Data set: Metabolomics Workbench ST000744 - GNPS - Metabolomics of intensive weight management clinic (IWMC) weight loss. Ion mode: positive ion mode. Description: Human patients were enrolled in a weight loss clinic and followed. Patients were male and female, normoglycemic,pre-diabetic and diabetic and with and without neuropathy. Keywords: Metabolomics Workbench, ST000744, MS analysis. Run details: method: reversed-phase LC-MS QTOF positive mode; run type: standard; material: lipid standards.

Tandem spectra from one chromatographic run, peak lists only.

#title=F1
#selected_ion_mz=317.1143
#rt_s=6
[59.065,38], [88.113,23], [98.976,41], [128.950,19], [178.942,44], [196.921,34], [196.953,11], [256.964,768]
[274.974,27], [282.215,82], [298.890,85], [300.278,113], [317.116,999]

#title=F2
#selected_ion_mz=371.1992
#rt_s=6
[59.063,999], [88.115,90], [101.063,72], [111.041,127], [129.054,66], [129.063,82], [147.065,58], [166.955,62]
[266.993,196], [268.968,296], [268.983,442], [313.318,128], [326.982,43], [353.239,45]

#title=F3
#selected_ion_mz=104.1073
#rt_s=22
[58.066,245], [59.073,20], [60.081,323], [64.017,9], [104.105,999]

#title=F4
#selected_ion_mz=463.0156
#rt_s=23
[104.993,25], [135.002,555], [186.993,50], [217.003,58], [217.081,75], [244.954,11], [246.929,11], [268.996,52]
[269.030,15], [298.057,13], [299.008,999], [299.083,29], [299.116,18], [320.939,12], [381.088,66], [381.136,14]
[381.175,17], [463.012,513]

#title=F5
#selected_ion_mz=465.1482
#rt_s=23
[104.992,52], [186.994,190], [301.012,10], [301.141,999], [301.219,12], [383.215,11], [465.145,188]

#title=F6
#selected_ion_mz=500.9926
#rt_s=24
[104.992,120], [172.981,53], [186.994,418], [223.093,26], [254.983,321], [255.054,41], [268.997,769], [299.005,23]
[301.140,30], [336.986,50], [337.052,21], [351.001,59], [418.990,460], [419.109,23], [433.002,222], [440.973,27]
[441.210,20], [500.989,999]

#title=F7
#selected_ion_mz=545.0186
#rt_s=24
[104.989,19], [135.001,289], [186.995,80], [217.003,32], [217.079,62], [267.116,25], [267.159,48], [268.997,124]
[299.006,833], [381.012,72], [381.054,19], [381.087,112], [433.002,47], [463.014,291], [463.068,20], [484.958,21]
[501.028,24], [545.014,999]

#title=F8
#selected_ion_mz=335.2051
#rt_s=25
[104.992,18], [171.020,8], [171.072,16], [186.994,16], [214.989,11], [232.166,22], [253.022,37], [253.100,11]
[253.140,22], [268.999,12], [275.125,7], [275.173,150], [335.204,999]

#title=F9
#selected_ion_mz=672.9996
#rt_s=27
[262.977,219], [344.984,485], [409.159,999], [426.982,270], [435.145,224], [503.014,502], [508.994,988], [550.890,175]
[591.015,227], [594.765,182], [610.828,230], [610.923,403], [610.951,184], [612.917,185], [612.973,462], [628.987,187]
[654.782,191], [673.005,629]

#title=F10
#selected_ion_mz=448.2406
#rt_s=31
[59.062,105], [60.065,14], [60.079,15], [60.087,9], [105.069,83], [106.074,12], [121.064,18], [135.084,16]
[140.139,10], [191.089,11], [387.179,38], [387.209,11], [389.178,26], [389.210,8], [413.161,15], [413.186,66]
[431.195,265], [448.241,999]

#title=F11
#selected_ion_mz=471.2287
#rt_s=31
[59.063,175], [333.070,17], [345.035,34], [366.965,6], [411.176,103], [411.240,6], [471.230,999]

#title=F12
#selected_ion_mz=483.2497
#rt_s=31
[71.062,17], [97.076,999], [378.973,77], [483.256,394]

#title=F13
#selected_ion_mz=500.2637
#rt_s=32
[88.114,90], [105.070,209], [113.106,33], [114.068,18], [114.092,36], [121.066,86], [129.057,22], [147.042,26]
[147.068,29], [267.120,101], [281.115,20], [369.183,25], [380.061,23], [387.179,999], [440.115,25], [465.203,40]
[483.347,21], [500.269,851]

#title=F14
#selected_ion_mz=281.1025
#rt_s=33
[107.085,23], [119.049,45], [121.034,29], [122.032,32], [135.079,45], [149.023,551], [150.026,779], [151.028,999]
[158.996,16], [203.052,33], [205.088,41], [206.090,107], [207.090,203], [221.151,19], [246.133,16], [263.160,21]
[264.164,17], [264.189,25]

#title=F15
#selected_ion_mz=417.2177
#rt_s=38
[91.058,10], [92.062,15], [107.087,21], [117.068,20], [119.085,484], [120.089,278], [121.090,61], [135.080,34]
[136.078,26], [136.087,14], [147.065,10], [281.138,19], [282.140,16], [283.147,32], [297.128,23], [335.125,14]
[399.202,40], [417.218,999]

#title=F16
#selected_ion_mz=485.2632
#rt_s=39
[69.046,7], [71.061,323], [99.089,7], [124.989,25], [185.015,21], [305.090,10], [365.090,6], [365.147,6]
[425.118,56], [483.716,29], [485.266,999]

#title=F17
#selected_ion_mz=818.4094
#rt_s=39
[105.070,15], [119.086,93], [135.080,22], [267.121,22], [281.139,46], [295.116,10], [387.180,242], [404.208,184]
[415.211,999], [432.239,603], [818.412,490]

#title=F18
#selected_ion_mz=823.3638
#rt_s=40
[409.162,281], [437.194,999], [823.366,436]

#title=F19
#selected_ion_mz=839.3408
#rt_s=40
[425.138,322], [437.189,34], [453.168,999], [453.246,19], [839.341,259]

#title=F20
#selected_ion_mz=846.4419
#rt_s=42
[119.085,85], [135.080,21], [281.138,46], [295.117,12], [415.212,999], [432.237,573], [846.446,422]

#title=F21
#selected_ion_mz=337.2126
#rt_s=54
[59.063,999], [201.043,10], [214.957,12], [216.947,22], [279.090,78], [337.215,735]

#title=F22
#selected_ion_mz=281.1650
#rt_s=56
[65.039,12], [81.070,11], [94.036,12], [121.027,56], [122.035,12], [123.033,34], [149.023,616], [150.026,875]
[151.028,999], [158.900,11], [160.996,18], [194.927,10], [205.084,50], [206.088,96], [207.090,208], [262.985,14]
[265.027,15], [281.164,274]

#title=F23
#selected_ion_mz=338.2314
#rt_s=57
[59.062,999], [60.065,204], [60.082,158], [88.111,23], [133.083,27], [149.021,83], [158.995,32], [205.097,34]
[214.949,34], [233.186,22], [256.961,55], [279.161,47], [280.096,119], [296.957,25], [303.186,27], [321.192,101]
[321.243,26], [321.260,121]

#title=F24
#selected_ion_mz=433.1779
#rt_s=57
[59.062,23], [91.053,34], [107.088,36], [119.085,507], [120.088,146], [133.065,27], [135.080,102], [136.083,80]
[256.962,58], [263.051,25], [266.986,24], [281.140,66], [282.142,83], [310.873,21], [398.210,46], [416.212,999]
[416.263,77], [433.179,599]

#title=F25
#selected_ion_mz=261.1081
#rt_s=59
[54.987,46], [98.975,999], [99.009,41], [99.978,298], [119.092,39], [140.003,176], [141.004,227], [158.999,238]
[159.033,118], [159.999,218], [160.032,164], [200.069,78], [200.967,82], [201.017,64], [201.062,215], [220.053,69]
[226.183,39], [244.239,50]

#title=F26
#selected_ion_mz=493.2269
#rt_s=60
[59.062,115], [102.126,25], [215.124,45], [256.963,26], [308.834,44], [312.885,18], [335.110,15], [354.846,16]
[368.969,16], [370.891,16], [372.944,22], [430.864,17], [432.940,17], [433.139,52], [475.146,30], [476.282,49]
[476.316,24], [493.231,999]

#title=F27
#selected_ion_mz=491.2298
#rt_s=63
[59.062,196], [184.073,20], [286.891,9], [370.954,39], [371.236,29], [386.909,10], [386.952,86], [405.971,20]
[412.886,20], [412.954,20], [428.828,21], [428.868,42], [428.906,21], [428.946,31], [431.239,21], [431.257,21]
[474.277,11], [491.229,999]

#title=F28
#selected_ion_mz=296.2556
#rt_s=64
[121.027,31], [149.023,999], [205.085,157], [279.158,219], [296.256,152]

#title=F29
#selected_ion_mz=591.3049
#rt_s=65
[59.062,48], [89.063,27], [133.085,11], [134.091,13], [256.274,37], [468.985,13], [471.178,6], [471.896,11]
[487.143,13], [517.259,20], [528.940,33], [530.897,20], [531.143,27], [574.405,45], [591.310,999]

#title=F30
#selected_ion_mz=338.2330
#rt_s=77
[59.062,999], [60.060,58], [60.067,75], [60.082,144], [88.114,47], [149.018,61], [205.081,43], [226.132,30]
[278.959,50], [280.117,33]

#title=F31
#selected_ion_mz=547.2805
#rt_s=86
[59.062,103], [89.061,11], [119.084,7], [122.071,5], [133.084,10], [177.111,9], [247.210,8], [269.139,6]
[291.226,13], [292.235,21], [335.265,17], [336.269,9], [403.231,11], [404.243,15], [530.259,9], [530.378,109]
[530.407,24], [547.279,999]

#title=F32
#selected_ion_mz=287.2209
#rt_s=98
[59.063,178], [70.067,132], [116.070,75], [119.052,61], [128.951,207], [142.090,92], [143.087,84], [161.091,151]
[175.019,74], [203.136,999], [204.988,80], [226.974,74], [227.139,85], [245.150,642], [252.201,167], [269.126,69]
[270.218,369], [270.278,173]

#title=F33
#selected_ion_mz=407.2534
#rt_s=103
[59.063,31], [67.053,21], [87.057,39], [95.086,25], [129.050,71], [129.102,119], [155.010,257], [240.964,29]
[253.248,60], [267.995,27], [286.933,24], [301.142,155], [338.967,26], [346.959,31], [347.019,48], [388.860,19]
[390.121,23], [407.255,999]

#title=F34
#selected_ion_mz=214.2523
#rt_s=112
[71.937,14], [77.044,16], [85.040,15], [112.923,6], [112.964,20], [113.036,37], [113.904,8], [113.951,75]
[154.979,35], [155.081,27], [172.139,21], [172.989,134], [179.106,8], [195.969,11], [197.084,8], [197.127,71]
[197.151,17], [214.253,999]

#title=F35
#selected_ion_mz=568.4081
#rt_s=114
[104.107,22], [184.073,124], [492.345,72], [510.356,999], [568.410,158]

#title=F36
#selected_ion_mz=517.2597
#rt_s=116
[59.062,22], [104.105,46], [105.068,22], [105.109,14], [119.050,25], [119.086,302], [133.060,47], [328.283,43]
[328.306,20], [383.180,61], [397.174,51], [413.263,29], [414.271,94], [457.263,30], [457.290,97], [458.291,508]
[458.318,138], [517.254,999]

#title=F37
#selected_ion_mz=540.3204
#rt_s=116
[104.105,82], [104.115,36], [126.084,12], [162.945,15], [203.007,62], [262.084,71], [294.902,19], [433.210,8]
[445.203,23], [473.256,16], [482.355,8], [489.229,16], [523.395,33], [523.444,25], [532.324,123], [540.319,999]

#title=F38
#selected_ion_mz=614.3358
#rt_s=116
[104.106,45], [105.110,11], [146.983,11], [262.076,13], [327.283,33], [429.237,13], [451.218,237], [473.265,397]
[511.231,21], [516.355,15], [532.337,949], [554.316,127], [614.341,999]

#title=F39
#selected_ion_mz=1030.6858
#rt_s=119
[104.106,7], [492.342,7], [510.354,45], [532.343,18], [776.015,7], [952.596,5], [1019.711,151], [1020.679,8]
[1020.717,18], [1030.690,999]

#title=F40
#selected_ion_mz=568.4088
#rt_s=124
[104.107,21], [184.073,192], [492.343,56], [510.356,999]

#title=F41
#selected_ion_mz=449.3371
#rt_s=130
[59.062,999], [171.142,32]

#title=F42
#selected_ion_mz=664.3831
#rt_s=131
[105.068,35], [129.054,25], [259.167,30], [265.104,22], [295.120,59], [399.192,22], [407.227,18], [517.230,112]
[527.283,13], [527.298,17], [527.326,31], [535.236,146], [573.257,14], [573.299,19], [591.286,76], [591.318,25]
[647.359,999], [664.382,693]

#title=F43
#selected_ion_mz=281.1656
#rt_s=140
[65.039,14], [93.032,13], [98.976,13], [121.028,44], [122.031,34], [123.031,27], [149.022,663], [150.026,817]
[151.027,999], [161.002,11], [205.085,26], [206.086,83], [207.091,211], [281.164,283]

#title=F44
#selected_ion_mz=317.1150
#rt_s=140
[59.059,9], [59.065,6], [88.113,30], [98.975,44], [128.948,15], [154.932,10], [162.129,5], [196.957,17]
[214.962,6], [236.201,6], [256.966,435], [259.136,19], [274.978,46], [275.915,52], [298.906,27], [298.962,14]
[300.270,14], [317.113,999]

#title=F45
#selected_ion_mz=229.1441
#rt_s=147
[59.062,245], [95.966,406], [123.079,188], [127.083,214], [127.955,999], [128.955,347], [141.097,129], [145.100,131]
[146.920,214], [154.979,288], [155.089,398], [157.102,136], [176.151,144], [187.136,372], [187.155,186], [188.016,186]
[211.142,158], [211.162,276]

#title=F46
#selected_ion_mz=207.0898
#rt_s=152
[59.053,259], [73.062,247], [83.054,219], [93.069,604], [148.101,293], [149.029,352], [149.099,999], [150.024,707]
[151.024,473], [165.957,682], [165.970,558], [166.004,186], [174.112,254], [189.071,198], [189.087,331], [189.132,662]
[190.028,398], [190.081,199]

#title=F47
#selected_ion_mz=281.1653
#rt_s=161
[65.040,11], [93.033,12], [121.028,42], [122.030,31], [123.034,32], [149.023,537], [150.026,713], [151.027,999]
[205.086,37], [206.089,74], [207.091,171], [281.165,276]

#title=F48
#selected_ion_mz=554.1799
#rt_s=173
[73.048,15], [207.032,77], [223.063,226], [267.000,152], [281.051,181], [297.082,53], [341.017,28], [355.071,575]
[371.102,999], [429.095,18], [445.119,23], [503.108,12], [519.140,54], [537.150,95], [554.178,326]

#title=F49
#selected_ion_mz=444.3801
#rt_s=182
[59.062,285], [88.113,9], [102.128,8], [185.117,46], [301.136,19], [310.219,14], [329.300,8], [427.380,60]
[444.379,999]

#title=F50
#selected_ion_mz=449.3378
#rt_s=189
[59.062,454], [104.992,53], [171.150,10], [315.228,51], [367.281,752], [375.238,17], [389.265,185], [449.338,999]

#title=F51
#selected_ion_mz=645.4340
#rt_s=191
[301.082,10], [301.140,999], [367.280,123], [645.435,231]

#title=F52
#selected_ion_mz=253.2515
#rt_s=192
[55.061,126], [57.071,43], [71.090,48], [109.104,118], [123.114,125], [127.084,127], [135.119,131], [180.105,152]
[193.119,79], [236.132,261], [236.178,999]

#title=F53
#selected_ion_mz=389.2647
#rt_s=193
[59.063,191], [111.089,37], [111.099,84], [129.051,81], [129.063,40], [149.023,387], [167.031,23], [242.181,55]
[279.160,119], [307.167,93], [315.216,126], [315.238,221], [329.251,129], [345.022,66], [372.227,137], [372.310,69]
[372.317,198], [389.264,999]

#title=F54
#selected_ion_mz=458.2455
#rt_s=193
[88.115,23], [113.949,21], [145.978,39], [157.976,39], [206.000,150], [315.182,60], [322.167,41], [324.188,435]
[327.285,157], [327.299,92], [373.280,29], [398.223,129], [398.286,49], [423.298,31], [423.324,20], [440.230,245]
[441.324,87], [458.243,999]

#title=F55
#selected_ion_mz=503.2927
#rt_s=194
[309.210,507], [310.214,14], [323.224,16], [327.220,13], [383.248,109], [443.211,11], [443.267,999], [444.276,26]
[503.298,39]

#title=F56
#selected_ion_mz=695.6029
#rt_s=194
[350.310,18], [351.308,999], [579.531,11], [580.537,730], [695.598,494]

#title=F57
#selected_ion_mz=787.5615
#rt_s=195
[308.237,9], [309.207,164], [367.283,11], [383.246,67], [383.272,8], [397.284,10], [401.264,35], [441.837,8]
[443.267,791], [635.499,74], [653.492,49], [653.540,9], [695.515,13], [700.489,16], [727.545,323], [787.562,999]

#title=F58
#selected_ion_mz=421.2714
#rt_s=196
[59.061,27], [113.001,139], [143.121,26], [169.026,609], [198.956,45], [204.940,14], [231.006,29], [253.979,11]
[257.000,42], [295.152,16], [300.994,34], [301.138,16], [314.019,17], [326.039,44], [361.138,20], [361.164,53]
[404.240,38], [421.268,999]

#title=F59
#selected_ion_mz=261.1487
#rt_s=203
[54.987,50], [71.952,19], [98.976,999], [99.979,404], [123.081,50], [139.006,53], [139.997,200], [141.010,54]
[158.953,85], [158.994,313], [159.034,57], [159.999,114], [160.021,86], [160.032,114], [201.065,144]

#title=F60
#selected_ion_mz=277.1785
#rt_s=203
[98.976,999], [149.019,187], [157.018,300], [158.012,807], [158.996,231], [159.029,116], [159.076,244], [176.016,122]
[179.098,123], [196.110,129], [216.959,135], [217.047,691], [217.071,135], [221.122,500], [232.165,186], [235.164,532]
[235.193,141], [259.186,49]

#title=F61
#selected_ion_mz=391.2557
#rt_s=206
[57.072,19], [71.087,31], [113.132,28], [121.028,22], [149.023,999], [167.033,142], [261.147,32], [279.159,92]

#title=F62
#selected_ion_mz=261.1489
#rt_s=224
[98.976,999], [99.979,184], [139.999,261], [140.012,45], [141.005,191], [141.041,114], [158.995,247], [159.032,189]
[159.967,78], [159.998,211], [160.036,189], [200.056,46], [200.945,54], [201.025,98], [201.062,71], [220.062,88]
[220.106,68], [244.110,45]

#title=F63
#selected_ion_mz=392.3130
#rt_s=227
[57.072,20], [71.087,32], [113.132,24], [114.135,13], [121.028,20], [149.023,999], [150.026,498], [167.033,132]
[168.036,67], [261.150,11], [262.151,23], [279.159,45], [280.162,82]

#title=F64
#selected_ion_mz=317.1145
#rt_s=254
[59.063,12], [88.114,26], [98.975,22], [128.952,28], [154.929,17], [214.952,11], [235.938,14], [254.984,16]
[256.966,268], [256.996,12], [257.130,12], [258.257,16], [271.182,14], [274.974,16], [275.168,16], [282.254,25]
[300.285,24], [317.116,999]

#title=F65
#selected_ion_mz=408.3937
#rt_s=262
[57.072,15], [71.087,29], [113.133,26], [121.027,15], [149.023,999], [167.034,132], [261.148,29], [279.159,95]
[391.284,578], [408.395,30]

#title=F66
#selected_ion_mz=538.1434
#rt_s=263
[167.995,16], [207.032,434], [209.010,18], [221.086,14], [223.063,892], [225.048,21], [248.984,22], [280.164,19]
[281.051,999], [297.082,155], [299.061,210], [415.038,63], [431.089,23], [480.265,30], [503.108,140], [505.108,16]
[521.121,547], [538.148,667]

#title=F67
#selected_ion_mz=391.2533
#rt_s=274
[57.072,18], [71.087,30], [113.132,27], [121.027,22], [149.023,999], [167.033,137], [261.148,26], [279.159,87]

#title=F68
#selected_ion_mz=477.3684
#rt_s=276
[59.062,317], [86.069,20], [88.113,7], [149.023,21], [301.155,6], [356.908,5], [356.971,15], [391.287,9]
[403.196,5], [416.908,11], [436.298,15], [442.325,19], [460.275,57], [477.369,999]

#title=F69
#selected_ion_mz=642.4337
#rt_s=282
[105.071,36], [239.239,133], [277.223,44], [295.227,17], [309.243,50], [327.251,39], [369.222,19], [385.296,413]
[453.360,35], [467.363,72], [487.345,256], [501.326,30], [505.354,719], [607.479,24], [625.411,547], [625.486,25]
[625.510,58], [642.437,999]

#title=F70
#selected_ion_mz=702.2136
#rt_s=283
[207.032,25], [223.063,125], [266.999,82], [281.051,145], [297.082,97], [315.092,28], [341.018,214], [355.070,485]
[371.102,537], [429.089,381], [445.120,395], [463.131,19], [503.109,17], [519.138,36], [651.147,18], [667.174,154]
[685.190,25], [702.214,999]

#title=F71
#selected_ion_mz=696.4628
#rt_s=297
[71.060,58], [72.065,7], [311.284,12], [409.259,14], [414.259,14], [561.452,12], [579.538,36], [580.521,20]
[580.561,12], [581.540,703], [591.378,12], [679.409,11], [679.431,22], [679.458,9], [679.504,20], [696.465,999]

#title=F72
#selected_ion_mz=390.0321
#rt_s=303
[88.110,262], [130.059,309], [149.023,378], [165.135,279], [227.209,187], [256.257,260], [279.153,207], [313.280,274]
[329.986,451], [345.967,231], [348.980,521], [349.062,999], [355.077,175], [355.207,175], [355.242,205], [355.293,467]
[373.084,180], [373.327,195]

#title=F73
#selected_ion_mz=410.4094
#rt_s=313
[59.063,425], [86.099,34], [88.116,35], [132.138,232], [149.024,366], [150.025,334], [151.030,178], [167.034,22]
[168.034,64], [169.047,19], [281.168,41], [351.343,37], [352.347,37], [352.360,55], [392.265,19], [393.290,588]
[393.325,73], [410.409,999]

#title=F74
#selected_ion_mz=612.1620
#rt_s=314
[191.001,13], [207.032,134], [223.063,237], [248.988,11], [265.017,26], [266.998,42], [281.050,999], [297.081,636]
[299.061,99], [355.070,787], [371.099,56], [373.081,86], [505.069,11], [505.091,11], [595.139,304], [612.166,915]
